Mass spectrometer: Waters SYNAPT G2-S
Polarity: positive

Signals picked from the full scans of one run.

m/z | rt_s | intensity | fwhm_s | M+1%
942.613 | 492 | 1.7e4 | 9 | -
523.771 | 492 | 1.2e4 | 15 | -
457.732 | 492 | 1.1e4 | 14 | -
903.522 | 492 | 1.1e4 | 8 | -
642.507 | 493 | 4.0e4 | 11 | 37
752.494 | 493 | 3.8e4 | 13 | -
625.481 | 493 | 2.2e4 | 10 | -
767.484 | 493 | 2.2e4 | 7 | -
332.218 | 493 | 2.1e4 | 9 | -
876.651 | 493 | 1.5e4 | 7 | -
546.286 | 493 | 1.0e4 | 6 | -
452.298 | 494 | 3.0e4 | 10 | 50
898.588 | 494 | 2.4e4 | 14 | -
449.289 | 494 | 1.2e4 | 4 | -
542.768 | 494 | 1.2e4 | 16 | -
392.662 | 495 | 2.7e4 | 35 | -
372.150 | 495 | 2.4e4 | 17 | -
369.179 | 495 | 1.2e4 | 15 | -
598.482 | 496 | 3.2e4 | 12 | -
430.286 | 496 | 2.2e4 | 9 | -
581.456 | 496 | 2.1e4 | 10 | -
576.409 | 496 | 2.0e4 | 9 | -
832.625 | 496 | 1.9e4 | 8 | -
310.205 | 496 | 1.8e4 | 9 | -
460.289 | 496 | 1.5e4 | 14 | -
628.379 | 496 | 1.4e4 | 9 | -
429.292 | 496 | 1.2e4 | 7 | -
577.361 | 496 | 1.2e4 | 6 | -
810.538 | 497 | 3.4e4 | 14 | -
788.599 | 497 | 2.5e4 | 11 | -
727.326 | 497 | 1.6e4 | 18 | -
600.804 | 497 | 1.4e4 | 14 | -
575.386 | 498 | 5.7e4 | 12 | -
397.167 | 498 | 2.0e4 | 14 | -
533.335 | 498 | 2.0e4 | 11 | -
554.456 | 498 | 1.9e4 | 10 | -
525.344 | 498 | 1.8e4 | 7 | -
405.263 | 498 | 1.4e4 | 8 | -
771.573 | 498 | 1.4e4 | 8 | -
741.341 | 499 | 2.3e4 | 19 | -
727.548 | 499 | 1.7e4 | 8 | -
511.321 | 499 | 1.6e4 | 9 | -
537.430 | 499 | 1.4e4 | 8 | -
399.670 | 500 | 4.1e4 | 11 | 52
445.232 | 500 | 3.7e4 | 16 | -
456.204 | 500 | 3.4e4 | 12 | -
744.574 | 500 | 2.5e4 | 13 | -
420.685 | 500 | 2.2e4 | 6 | -
983.673 | 500 | 1.9e4 | 8 | -
760.385 | 500 | 1.7e4 | 10 | -
413.176 | 500 | 1.2e4 | 4 | -
485.175 | 500 | 1.2e4 | 4 | -
759.351 | 500 | 1.2e4 | 4 | -
531.358 | 501 | 2.5e4 | 17 | -
479.182 | 501 | 2.1e4 | 18 | -
778.399 | 501 | 2.0e4 | 12 | -
955.631 | 501 | 1.9e4 | 16 | -
798.343 | 501 | 1.5e4 | 4 | -
361.238 | 501 | 1.4e4 | 7 | -
683.391 | 501 | 1.1e4 | 8 | -
939.647 | 502 | 2.8e4 | 12 | 56
700.548 | 502 | 2.6e4 | 13 | -
481.318 | 502 | 2.0e4 | 10 | -
768.353 | 502 | 1.8e4 | 17 | -
683.522 | 502 | 1.8e4 | 9 | -
895.621 | 503 | 4.1e4 | 12 | 55
459.306 | 503 | 2.5e4 | 23 | -
912.608 | 503 | 1.6e4 | 10 | -
784.374 | 503 | 1.5e4 | 5 | -
463.243 | 503 | 1.3e4 | 9 | -
622.313 | 504 | 1.7e4 | 20 | -
639.496 | 504 | 1.4e4 | 7 | -
656.522 | 505 | 2.5e4 | 14 | -
437.293 | 505 | 1.6e4 | 8 | -
913.579 | 505 | 1.4e4 | 11 | -
868.584 | 506 | 2.1e4 | 17 | -
554.365 | 506 | 1.4e4 | 8 | -
532.355 | 508 | 2.2e4 | 18 | -
612.497 | 508 | 2.2e4 | 10 | -
678.453 | 508 | 2.1e4 | 10 | -
997.688 | 509 | 1.4e4 | 6 | -
488.327 | 510 | 1.9e4 | 10 | -
758.588 | 510 | 1.4e4 | 6 | -
851.596 | 511 | 7.6e4 | 12 | 47
359.006 | 511 | 1.4e4 | 47 | -
970.647 | 512 | 1.3e4 | 7 | -
745.436 | 512 | 1.3e4 | 4 | -
751.512 | 513 | 1.7e4 | 10 | -
524.301 | 513 | 1.1e4 | 11 | -
468.414 | 514 | 4.2e4 | 4 | -
666.352 | 515 | 5.5e4 | 6 | -
600.804 | 515 | 2.8e4 | 7 | -
519.321 | 515 | 2.5e4 | 6 | -
749.316 | 515 | 2.3e4 | 7 | -
658.356 | 515 | 2.1e4 | 14 | -
657.020 | 515 | 1.9e4 | 25 | -
482.303 | 515 | 1.7e4 | 15 | -
811.507 | 515 | 1.7e4 | 7 | -
727.417 | 515 | 1.6e4 | 13 | -
676.496 | 516 | 4.7e4 | 12 | -
981.589 | 520 | 6.3e4 | 7 | -
534.264 | 520 | 6.1e4 | 15 | -
910.641 | 520 | 4.7e4 | 9 | -
636.341 | 520 | 4.7e4 | 28 | -
818.603 | 520 | 4.5e4 | 8 | -
512.251 | 520 | 4.1e4 | 19 | 84
576.406 | 520 | 4.0e4 | 3 | -
489.313 | 520 | 3.7e4 | 23 | -
1025.621 | 520 | 3.0e4 | 4 | -
567.322 | 521 | 6.8e4 | 12 | 36
573.296 | 521 | 6.6e4 | 74 | -
1177.616 | 521 | 4.3e4 | 8 | -
485.245 | 521 | 4.0e4 | 9 | -
1161.634 | 521 | 3.8e4 | 7 | -
562.370 | 521 | 3.8e4 | 7 | -
1118.614 | 521 | 3.6e4 | 8 | -
782.500 | 521 | 3.5e4 | 33 | -
441.350 | 521 | 3.2e4 | 5 | -
1013.552 | 521 | 3.1e4 | 28 | -
1091.568 | 521 | 2.7e4 | 7 | -
1151.603 | 521 | 2.4e4 | 11 | -
839.542 | 522 | 7.6e4 | 10 | 45
1019.523 | 522 | 7.4e4 | 10 | -
693.445 | 522 | 6.9e4 | 10 | -
700.408 | 522 | 6.9e4 | 40 | -
969.525 | 522 | 5.6e4 | 14 | 67
771.472 | 522 | 5.6e4 | 10 | -
752.494 | 522 | 5.4e4 | 11 | -
883.567 | 522 | 4.9e4 | 16 | -
911.612 | 522 | 3.7e4 | 43 | -
927.595 | 522 | 3.4e4 | 12 | -
815.501 | 522 | 3.2e4 | 39 | -
986.498 | 522 | 3.0e4 | 6 | -
1029.522 | 522 | 3.0e4 | 11 | -
744.434 | 523 | 7.1e4 | 47 | 44
897.444 | 523 | 6.8e4 | 6 | -
600.812 | 523 | 6.6e4 | 5 | 55
417.122 | 523 | 5.1e4 | 45 | -
723.458 | 523 | 4.7e4 | 39 | -
568.330 | 523 | 4.5e4 | 8 | -
760.542 | 523 | 4.5e4 | 6 | -
937.561 | 523 | 4.4e4 | 15 | -
666.334 | 523 | 4.2e4 | 8 | -
882.477 | 523 | 4.2e4 | 98 | -
684.428 | 523 | 4.1e4 | 40 | -
778.561 | 523 | 3.4e4 | 12 | -
552.353 | 523 | 2.9e4 | 10 | -
569.307 | 523 | 2.8e4 | 12 | -
399.245 | 523 | 2.6e4 | 8 | -
810.401 | 524 | 6.0e4 | 11 | 63
608.298 | 524 | 4.8e4 | 9 | -
674.340 | 524 | 4.8e4 | 19 | -
652.330 | 524 | 4.2e4 | 25 | -
452.233 | 524 | 3.9e4 | 25 | -
413.206 | 524 | 3.9e4 | 8 | -
592.312 | 525 | 7.5e4 | 26 | 67
482.249 | 525 | 7.0e4 | 21 | 63
855.465 | 525 | 6.4e4 | 11 | -
738.476 | 525 | 5.9e4 | 8 | -
529.271 | 525 | 5.3e4 | 73 | -
517.346 | 525 | 5.1e4 | 13 | -
662.351 | 525 | 5.0e4 | 36 | -
518.270 | 525 | 4.3e4 | 25 | -
926.504 | 525 | 3.5e4 | 52 | -
688.364 | 525 | 3.4e4 | 9 | -
444.332 | 525 | 3.3e4 | 67 | -
606.326 | 525 | 3.3e4 | 6 | -
822.589 | 525 | 3.2e4 | 14 | -
799.393 | 525 | 2.8e4 | 8 | -
899.487 | 526 | 7.0e4 | 10 | -
673.416 | 526 | 6.9e4 | 10 | -
867.588 | 526 | 6.5e4 | 40 | -
548.288 | 526 | 6.4e4 | 22 | 101
727.450 | 526 | 5.4e4 | 77 | -
666.854 | 526 | 5.4e4 | 13 | -
898.448 | 526 | 5.3e4 | 14 | -
496.257 | 526 | 5.3e4 | 11 | -
739.360 | 526 | 5.1e4 | 39 | -
734.530 | 526 | 5.1e4 | 12 | -
614.326 | 526 | 4.6e4 | 40 | -
630.818 | 526 | 4.6e4 | 25 | -
723.351 | 526 | 4.4e4 | 8 | -
578.809 | 526 | 4.2e4 | 10 | -
474.245 | 526 | 3.9e4 | 19 | -
577.368 | 526 | 3.2e4 | 10 | -
967.677 | 528 | 6.8e4 | 5 | -
608.805 | 528 | 4.7e4 | 21 | -
429.313 | 528 | 4.4e4 | 64 | -
590.310 | 528 | 4.4e4 | 79 | -
503.329 | 528 | 3.9e4 | 64 | -
526.257 | 528 | 3.7e4 | 10 | -
532.384 | 528 | 2.7e4 | 78 | -
573.385 | 529 | 6.4e4 | 6 | -
556.791 | 532 | 7.3e4 | 8 | -
578.792 | 532 | 6.9e4 | 24 | -
578.307 | 532 | 6.6e4 | 13 | -
766.522 | 532 | 6.5e4 | 11 | -
794.427 | 532 | 6.4e4 | 53 | -
622.827 | 532 | 5.6e4 | 11 | -
708.467 | 532 | 5.2e4 | 17 | -
600.807 | 532 | 5.1e4 | 15 | -
463.298 | 532 | 4.2e4 | 83 | -
767.414 | 532 | 4.0e4 | 63 | -
811.514 | 532 | 3.7e4 | 9 | -
730.529 | 532 | 3.7e4 | 10 | -
723.390 | 532 | 3.6e4 | 65 | -
657.362 | 532 | 3.6e4 | 16 | -
613.336 | 532 | 3.6e4 | 13 | -
745.414 | 532 | 3.0e4 | 6 | -
557.279 | 532 | 2.6e4 | 5 | -
614.827 | 532 | 2.5e4 | 22 | -
556.296 | 533 | 3.0e4 | 13 | -
738.397 | 535 | 6.5e4 | 62 | -
524.353 | 535 | 6.3e4 | 5 | -
512.250 | 535 | 6.1e4 | 17 | -
752.504 | 535 | 5.3e4 | 16 | -
534.765 | 535 | 5.1e4 | 33 | -
612.356 | 535 | 4.5e4 | 69 | -
532.352 | 535 | 4.0e4 | 17 | -
575.383 | 535 | 3.8e4 | 22 | -
645.338 | 535 | 3.5e4 | 25 | -
402.151 | 535 | 2.7e4 | 4 | -
650.347 | 535 | 2.5e4 | 17 | -
732.436 | 535 | 2.3e4 | 7 | -
557.283 | 536 | 2.7e4 | 16 | -
622.333 | 536 | 2.5e4 | 12 | -
533.340 | 536 | 2.1e4 | 19 | -
526.257 | 537 | 2.3e4 | 9 | -
534.283 | 537 | 2.1e4 | 9 | -
915.504 | 538 | 2.3e4 | 27 | -
557.432 | 541 | 2.0e4 | 12 | -
211.960 | 541 | 2.0e4 | 63 | -
562.297 | 542 | 1.7e4 | 8 | -
561.371 | 544 | 6.8e4 | 71 | -
767.487 | 544 | 5.5e4 | 18 | -
1073.551 | 544 | 3.8e4 | 12 | -
621.394 | 544 | 2.8e4 | 12 | -
523.297 | 544 | 2.5e4 | 20 | -
866.613 | 544 | 2.0e4 | 9 | -
689.363 | 544 | 1.9e4 | 7 | -
859.527 | 544 | 1.8e4 | 8 | -
459.304 | 544 | 1.7e4 | 6 | -
737.472 | 545 | 7.5e4 | 72 | -
605.397 | 545 | 7.4e4 | 70 | -
649.306 | 545 | 7.2e4 | 72 | 39
795.517 | 545 | 6.8e4 | 23 | -
925.500 | 545 | 6.5e4 | 19 | -
1177.618 | 545 | 6.4e4 | 11 | 94
254.984 | 545 | 6.4e4 | 90 | -
635.406 | 545 | 6.0e4 | 69 | -
781.498 | 545 | 5.9e4 | 71 | -
589.271 | 545 | 5.9e4 | 71 | -
1117.610 | 545 | 5.7e4 | 9 | 48
1193.622 | 545 | 5.7e4 | 10 | 71
591.381 | 545 | 5.6e4 | 70 | -
679.432 | 545 | 5.4e4 | 69 | -
825.524 | 545 | 5.4e4 | 72 | 41
985.497 | 545 | 5.3e4 | 20 | 65
750.401 | 545 | 5.3e4 | 83 | -
838.453 | 545 | 4.7e4 | 59 | -
547.355 | 545 | 4.2e4 | 77 | -
1029.523 | 545 | 4.1e4 | 17 | 80
618.325 | 545 | 3.7e4 | 79 | -
1133.626 | 545 | 3.6e4 | 27 | 76
605.280 | 545 | 3.5e4 | 72 | -
349.180 | 545 | 3.4e4 | 20 | -
305.154 | 545 | 3.3e4 | 58 | -
1013.551 | 545 | 3.3e4 | 16 | -
899.452 | 545 | 3.1e4 | 11 | -
955.633 | 545 | 3.0e4 | 5 | -
927.593 | 545 | 3.0e4 | 18 | -
811.401 | 545 | 2.9e4 | 18 | -
1161.640 | 545 | 2.8e4 | 9 | -
545.245 | 545 | 2.8e4 | 18 | -
409.179 | 545 | 2.6e4 | 5 | -
365.154 | 545 | 2.6e4 | 14 | -
561.254 | 545 | 2.5e4 | 5 | -
840.545 | 545 | 2.5e4 | 16 | -
596.377 | 545 | 2.5e4 | 58 | -
970.529 | 545 | 2.4e4 | 7 | -
728.454 | 545 | 2.4e4 | 20 | -
884.571 | 545 | 2.3e4 | 7 | -
919.526 | 545 | 2.1e4 | 7 | -
327.005 | 545 | 2.1e4 | 66 | -
574.300 | 545 | 2.0e4 | 14 | -
822.588 | 545 | 1.9e4 | 5 | -
261.128 | 545 | 1.9e4 | 14 | -
772.478 | 545 | 1.9e4 | 7 | -
364.966 | 546 | 5.3e4 | 32 | -
575.484 | 546 | 4.9e4 | 6 | -
393.205 | 546 | 4.3e4 | 14 | -
987.543 | 546 | 2.6e4 | 11 | -
824.565 | 546 | 2.5e4 | 57 | -
576.410 | 546 | 2.4e4 | 28 | -
548.272 | 546 | 2.2e4 | 10 | -
826.449 | 547 | 6.8e4 | 63 | 32
285.031 | 547 | 1.9e4 | 59 | -
752.484 | 549 | 6.0e4 | 4 | -
474.245 | 549 | 2.0e4 | 6 | -
403.106 | 549 | 1.9e4 | 5 | -
1157.784 | 550 | 4.1e4 | 7 | 68
590.384 | 550 | 4.0e4 | 4 | -
639.400 | 553 | 7.4e4 | 80 | -
679.365 | 553 | 1.8e4 | 19 | -
701.387 | 555 | 2.6e4 | 5 | -
811.511 | 556 | 2.4e4 | 8 | -
613.335 | 557 | 2.5e4 | 6 | -
611.416 | 558 | 7.4e4 | 5 | 63
619.409 | 558 | 6.2e4 | 28 | -
1199.841 | 558 | 4.6e4 | 4 | -
556.295 | 558 | 2.0e4 | 10 | -
736.525 | 561 | 7.6e4 | 7 | -
701.400 | 561 | 7.0e4 | 8 | -
1113.762 | 564 | 3.1e4 | 7 | 64
913.576 | 564 | 1.8e4 | 22 | -
1097.789 | 565 | 2.5e4 | 6 | -
648.425 | 566 | 4.9e4 | 7 | -
851.593 | 566 | 1.9e4 | 25 | -
738.474 | 567 | 2.3e4 | 35 | -
807.568 | 567 | 1.9e4 | 30 | -
547.398 | 569 | 3.3e4 | 11 | -
600.320 | 569 | 3.2e4 | 34 | -
1177.619 | 570 | 3.3e4 | 18 | -
663.456 | 571 | 6.1e4 | 8 | -
867.590 | 571 | 3.8e4 | 30 | 49
385.288 | 571 | 3.0e4 | 57 | -
899.451 | 571 | 1.9e4 | 18 | -
574.429 | 572 | 1.7e4 | 16 | -
622.819 | 573 | 3.3e4 | 37 | -
489.315 | 573 | 2.1e4 | 21 | -
437.230 | 573 | 1.6e4 | 18 | -
1069.737 | 574 | 3.5e4 | 8 | 73
1053.762 | 574 | 3.2e4 | 7 | 71
796.521 | 574 | 2.8e4 | 19 | -
669.456 | 575 | 7.2e4 | 6 | 74
751.489 | 575 | 5.7e4 | 6 | -
694.447 | 575 | 3.0e4 | 9 | -
986.500 | 575 | 2.1e4 | 18 | -
488.358 | 576 | 2.8e4 | 62 | -
473.339 | 576 | 2.5e4 | 58 | -
811.508 | 576 | 2.0e4 | 25 | -
953.568 | 576 | 1.7e4 | 10 | -
587.540 | 577 | 7.0e4 | 8 | 43
603.514 | 577 | 4.4e4 | 8 | -
565.559 | 577 | 3.9e4 | 8 | -
393.205 | 577 | 3.4e4 | 31 | -
563.354 | 577 | 2.8e4 | 16 | -
578.308 | 577 | 2.7e4 | 34 | -
564.780 | 577 | 2.5e4 | 20 | -
545.244 | 577 | 2.4e4 | 31 | -
827.451 | 577 | 2.2e4 | 25 | -
893.533 | 577 | 2.0e4 | 29 | -
644.330 | 578 | 3.9e4 | 25 | 79
701.401 | 578 | 2.4e4 | 12 | -
650.346 | 578 | 1.8e4 | 18 | -
937.559 | 578 | 1.7e4 | 23 | -
799.394 | 578 | 1.6e4 | 7 | -
870.474 | 579 | 6.5e4 | 65 | -
1133.625 | 579 | 2.5e4 | 31 | -
652.330 | 579 | 2.4e4 | 32 | -
576.409 | 579 | 2.2e4 | 17 | -
694.429 | 579 | 1.9e4 | 12 | -
419.272 | 579 | 1.6e4 | 8 | -
418.038 | 579 | 1.5e4 | 5 | -
354.980 | 580 | 3.2e4 | 73 | -
508.326 | 580 | 1.6e4 | 14 | -
911.614 | 581 | 2.7e4 | 25 | -
987.540 | 581 | 2.4e4 | 23 | -
622.333 | 581 | 2.3e4 | 20 | -
728.453 | 581 | 2.1e4 | 29 | -
772.478 | 581 | 1.7e4 | 16 | -
708.463 | 582 | 2.7e4 | 22 | -
943.516 | 582 | 2.7e4 | 33 | -
621.402 | 582 | 2.7e4 | 9 | -
1178.622 | 582 | 2.5e4 | 11 | -
636.338 | 582 | 2.4e4 | 33 | -
871.477 | 582 | 2.3e4 | 28 | -
915.504 | 582 | 2.2e4 | 27 | -
574.299 | 582 | 2.1e4 | 28 | -
959.529 | 582 | 2.0e4 | 29 | -
695.334 | 582 | 1.9e4 | 25 | -
783.425 | 582 | 1.8e4 | 15 | -
1118.612 | 582 | 1.8e4 | 17 | -
556.295 | 583 | 2.8e4 | 23 | -
586.794 | 583 | 2.8e4 | 31 | -
630.818 | 583 | 2.7e4 | 32 | -
518.271 | 583 | 2.6e4 | 34 | -
618.455 | 583 | 2.4e4 | 24 | -
689.362 | 583 | 1.8e4 | 9 | -
859.527 | 583 | 1.7e4 | 12 | -
698.476 | 584 | 7.0e4 | 7 | 76
1025.711 | 584 | 4.3e4 | 9 | 58
526.776 | 584 | 4.2e4 | 44 | -
564.280 | 584 | 4.1e4 | 32 | -
706.465 | 584 | 3.9e4 | 5 | -
1009.737 | 584 | 3.5e4 | 8 | 66
548.789 | 584 | 3.4e4 | 31 | -
504.764 | 584 | 3.1e4 | 44 | -
474.245 | 584 | 3.0e4 | 34 | -
365.154 | 584 | 3.0e4 | 7 | -
